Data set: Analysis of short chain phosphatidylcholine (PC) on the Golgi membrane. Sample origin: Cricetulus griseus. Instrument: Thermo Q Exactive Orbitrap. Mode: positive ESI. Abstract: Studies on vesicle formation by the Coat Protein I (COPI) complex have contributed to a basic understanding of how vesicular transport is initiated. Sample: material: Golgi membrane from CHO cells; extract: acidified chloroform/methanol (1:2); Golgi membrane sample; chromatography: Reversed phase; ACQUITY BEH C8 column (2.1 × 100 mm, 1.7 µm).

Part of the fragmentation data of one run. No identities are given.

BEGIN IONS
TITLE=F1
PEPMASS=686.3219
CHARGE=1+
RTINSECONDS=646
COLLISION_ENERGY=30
57.0707 15
83.0496 9
369.1814 7
377.0540 13
407.0646 9
433.1167 15
509.1479 26
510.1521 9
539.1589 8
565.2103 100
566.2137 35
595.2208 5
621.2730 64
622.2761 27
END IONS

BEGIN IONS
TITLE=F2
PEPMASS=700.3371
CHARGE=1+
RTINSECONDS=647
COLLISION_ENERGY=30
57.0707 17
83.0496 16
181.0258 10
369.1822 24
509.1467 22
523.1633 14
565.2107 93
566.2146 35
579.2261 26
580.2278 12
621.2733 100
622.2761 41
626.2270 46
627.2277 13
END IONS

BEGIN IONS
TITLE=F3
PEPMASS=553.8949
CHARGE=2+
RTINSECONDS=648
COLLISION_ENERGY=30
81.0704 18
84.0812 12
102.0916 12
123.1168 75
202.1070 47
283.2625 25
284.1851 43
340.3203 100
341.3238 22
353.2916 34
353.7933 13
453.8416 31
454.3432 19
485.2849 32
END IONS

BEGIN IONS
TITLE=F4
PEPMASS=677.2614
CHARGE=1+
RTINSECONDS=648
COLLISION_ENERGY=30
86.0971 2
123.1171 3
184.0731 35
455.1341 3
471.1293 3
619.2164 5
633.3058 6
634.3088 3
645.1793 2
645.2344 100
645.2817 2
646.2379 40
659.2484 3
675.2822 9
END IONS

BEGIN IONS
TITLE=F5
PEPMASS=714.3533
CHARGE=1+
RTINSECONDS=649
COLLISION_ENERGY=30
57.0707 11
60.0816 5
83.0496 10
369.1821 4
377.0547 11
407.0646 8
433.1163 15
509.1484 26
510.1523 7
539.1592 7
565.2106 100
566.2136 34
621.2734 67
622.2765 27
END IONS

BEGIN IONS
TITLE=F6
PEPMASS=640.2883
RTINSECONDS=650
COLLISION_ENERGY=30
57.0707 8
83.0497 30
181.0257 28
283.1086 9
313.1192 37
353.1507 15
369.1818 100
370.1850 25
527.1946 9
555.2623 11
583.2199 28
584.2233 12
611.3248 57
612.3282 26
END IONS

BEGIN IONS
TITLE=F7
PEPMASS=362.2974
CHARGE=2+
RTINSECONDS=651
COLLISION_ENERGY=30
57.0707 9
62.0608 21
81.0704 13
95.0859 9
102.0916 100
109.1013 9
123.1169 61
283.2626 33
284.2661 8
302.1956 39
340.3204 62
341.3238 16
362.2968 13
540.4252 16
END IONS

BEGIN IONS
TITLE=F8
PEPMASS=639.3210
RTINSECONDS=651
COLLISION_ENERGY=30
83.0497 33
181.0258 29
283.1089 11
313.1193 37
331.1303 8
353.1507 18
369.1819 100
370.1854 24
527.1951 9
555.2632 10
583.2201 39
584.2230 12
611.3254 61
612.3287 26
END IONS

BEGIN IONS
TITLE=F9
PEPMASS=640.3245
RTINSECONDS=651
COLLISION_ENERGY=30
83.0497 34
181.0257 26
283.1088 10
313.1193 35
331.1298 8
353.1506 15
369.1818 100
370.1851 25
527.1951 8
555.2632 8
583.2198 37
584.2231 15
611.3252 58
612.3289 25
END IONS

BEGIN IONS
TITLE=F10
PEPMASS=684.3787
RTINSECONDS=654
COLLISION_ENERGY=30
57.0707 12
83.0497 14
313.1195 12
369.1818 37
433.1173 12
509.1483 20
565.2105 100
566.2144 13
583.2205 26
611.3254 64
612.3284 25
621.2731 92
622.2760 18
639.2814 27
END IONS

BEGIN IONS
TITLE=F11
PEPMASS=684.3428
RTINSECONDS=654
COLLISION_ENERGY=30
57.0707 14
83.0496 14
313.1192 13
369.1818 46
509.1477 16
565.2106 100
566.2141 10
583.2203 26
611.3250 69
612.3291 26
621.2731 69
622.2761 14
639.2822 33
640.2845 12
END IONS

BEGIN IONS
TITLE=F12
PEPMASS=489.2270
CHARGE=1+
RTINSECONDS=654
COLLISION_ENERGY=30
57.0707 3
69.0706 2
105.0701 100
106.0735 10
119.0493 20
123.1170 3
331.1299 15
332.1335 3
387.1924 7
END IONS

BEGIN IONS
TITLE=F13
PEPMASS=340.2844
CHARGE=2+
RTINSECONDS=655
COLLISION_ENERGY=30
58.0652 43
58.0669 26
81.0696 13
102.0908 12
123.1160 64
140.1432 27
212.1643 18
258.1695 100
259.1728 18
283.2626 70
284.2661 16
340.2853 27
380.2792 13
397.3054 20
END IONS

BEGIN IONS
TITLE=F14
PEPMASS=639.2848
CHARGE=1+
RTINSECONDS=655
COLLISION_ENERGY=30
83.0497 34
181.0257 29
283.1088 11
313.1193 40
331.1300 8
353.1508 20
369.1819 100
370.1853 19
555.2625 10
583.2206 44
584.2243 16
611.3252 61
612.3284 24
639.2830 23
END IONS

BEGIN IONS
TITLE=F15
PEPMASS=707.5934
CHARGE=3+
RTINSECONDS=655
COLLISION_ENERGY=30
166.1585 3
168.1745 6
283.2624 3
286.2007 2
340.3206 51
341.3235 9
366.3362 3
451.3531 8
452.3555 3
660.2387 5
692.2284 6
693.2317 4
707.5930 100
709.5995 5
END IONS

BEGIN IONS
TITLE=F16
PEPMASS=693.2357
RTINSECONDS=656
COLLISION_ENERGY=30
123.1169 38
184.0734 15
333.0856 16
360.1427 12
439.1043 14
443.0990 39
643.2525 48
644.2593 45
645.2651 23
661.2083 100
661.8050 12
662.2115 12
663.2103 14
676.2503 22
END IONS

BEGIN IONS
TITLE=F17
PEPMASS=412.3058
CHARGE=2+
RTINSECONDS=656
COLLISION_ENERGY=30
81.0704 12
123.1168 56
140.1432 14
184.1330 27
202.1070 81
283.2625 54
284.2660 11
312.2527 100
312.7543 47
313.2556 10
324.2166 12
340.3203 61
341.2430 17
341.3235 13
END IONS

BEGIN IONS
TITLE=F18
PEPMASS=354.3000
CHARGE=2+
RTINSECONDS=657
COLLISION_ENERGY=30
57.0707 23
62.0608 10
81.0704 15
86.0969 100
102.0916 10
123.1168 67
283.2625 52
284.2661 11
286.2007 65
340.3203 72
341.3238 17
354.2997 31
425.3363 15
540.4247 14
END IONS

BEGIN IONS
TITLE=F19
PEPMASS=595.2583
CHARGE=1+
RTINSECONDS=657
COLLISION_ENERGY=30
57.0707 27
83.0497 25
105.0703 12
147.1166 16
337.0230 27
351.0381 53
393.0849 26
405.0850 12
427.0700 14
483.1324 71
484.1358 25
539.1610 6
539.1949 100
540.1984 35
END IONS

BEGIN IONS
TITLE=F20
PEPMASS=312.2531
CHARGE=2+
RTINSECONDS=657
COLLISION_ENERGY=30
57.0707 91
69.0706 82
71.0862 59
81.0704 54
83.0861 81
85.1017 35
91.0547 67
95.0859 100
97.1015 62
109.1014 84
111.1171 46
123.1169 84
202.1071 63
283.2625 39
END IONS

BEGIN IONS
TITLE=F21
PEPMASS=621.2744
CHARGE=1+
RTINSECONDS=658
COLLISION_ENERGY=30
57.0713 7
83.0505 6
147.1178 5
239.0461 4
369.1819 8
377.0543 23
378.0573 4
433.1164 18
434.1199 4
509.1481 34
510.1521 11
565.2105 100
566.2141 34
621.2722 43
END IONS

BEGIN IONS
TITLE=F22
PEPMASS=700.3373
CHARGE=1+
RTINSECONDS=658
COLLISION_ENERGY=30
57.0707 8
59.0611 4
83.0497 11
181.0258 5
313.1199 10
369.1820 13
509.1486 13
523.1629 11
565.2107 67
566.2144 32
579.2247 13
580.2283 4
621.2732 100
622.2761 42
END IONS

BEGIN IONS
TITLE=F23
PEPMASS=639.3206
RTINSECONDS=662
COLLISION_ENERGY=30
83.0496 32
181.0257 30
271.1086 8
283.1087 13
313.1192 42
353.1504 24
369.1818 100
370.1852 26
527.1577 7
555.2623 8
583.2207 51
584.2242 17
611.3253 56
612.3289 18
END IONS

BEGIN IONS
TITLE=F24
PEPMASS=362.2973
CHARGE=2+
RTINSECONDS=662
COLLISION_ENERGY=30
57.0707 20
62.0608 21
81.0704 23
95.0859 18
102.0916 100
109.1014 24
123.1169 65
283.2625 37
302.1955 37
340.3203 66
342.2138 36
343.2162 19
362.2965 17
540.4248 20
END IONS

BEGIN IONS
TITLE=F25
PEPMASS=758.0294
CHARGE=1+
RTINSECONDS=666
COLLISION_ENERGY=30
84.0814 70
123.1172 76
167.0553 62
198.1793 59
264.0052 61
299.0609 100
340.0032 59
344.3363 55
522.4119 63
525.7173 56
612.3343 55
637.3270 63
703.1741 54
735.0503 58
END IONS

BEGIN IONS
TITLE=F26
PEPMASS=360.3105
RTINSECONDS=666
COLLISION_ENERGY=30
57.0707 3
81.0704 2
95.0858 3
102.0915 5
109.1012 3
123.1169 5
201.0905 2
257.1530 6
301.1427 2
326.1874 2
340.3200 4
341.2103 100
342.2137 30
343.2160 4
END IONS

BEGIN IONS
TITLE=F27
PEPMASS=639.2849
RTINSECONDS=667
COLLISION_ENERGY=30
57.0706 10
83.0496 22
181.0256 26
297.1238 9
313.1191 30
331.1296 9
353.1514 9
369.1816 100
370.1848 21
527.1940 16
555.2612 13
583.2196 20
611.3251 90
612.3286 35
END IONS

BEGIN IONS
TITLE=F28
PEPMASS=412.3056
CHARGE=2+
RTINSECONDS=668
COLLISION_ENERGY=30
62.0608 10
81.0704 15
123.1168 66
140.1431 15
184.1329 24
202.1070 83
283.2625 49
284.2658 10
312.2526 100
312.7543 45
324.2164 11
340.3203 65
341.2425 18
341.3236 15
END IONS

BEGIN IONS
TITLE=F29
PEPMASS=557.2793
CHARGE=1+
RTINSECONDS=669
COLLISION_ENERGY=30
57.0707 8
61.9194 5
69.0703 2
83.0496 19
105.0702 3
123.1165 3
147.1168 4
202.1072 3
369.1218 27
370.1254 4
445.1534 4
501.2155 100
502.2188 32
557.2780 84
END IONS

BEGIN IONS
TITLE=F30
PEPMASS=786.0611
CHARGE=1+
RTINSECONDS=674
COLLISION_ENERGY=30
55.0798 65
55.9584 65
80.9484 70
119.0489 100
186.7754 77
338.9316 84
456.5500 97
477.2137 76
502.9100 100
552.0743 78
665.6910 86
673.2723 77
END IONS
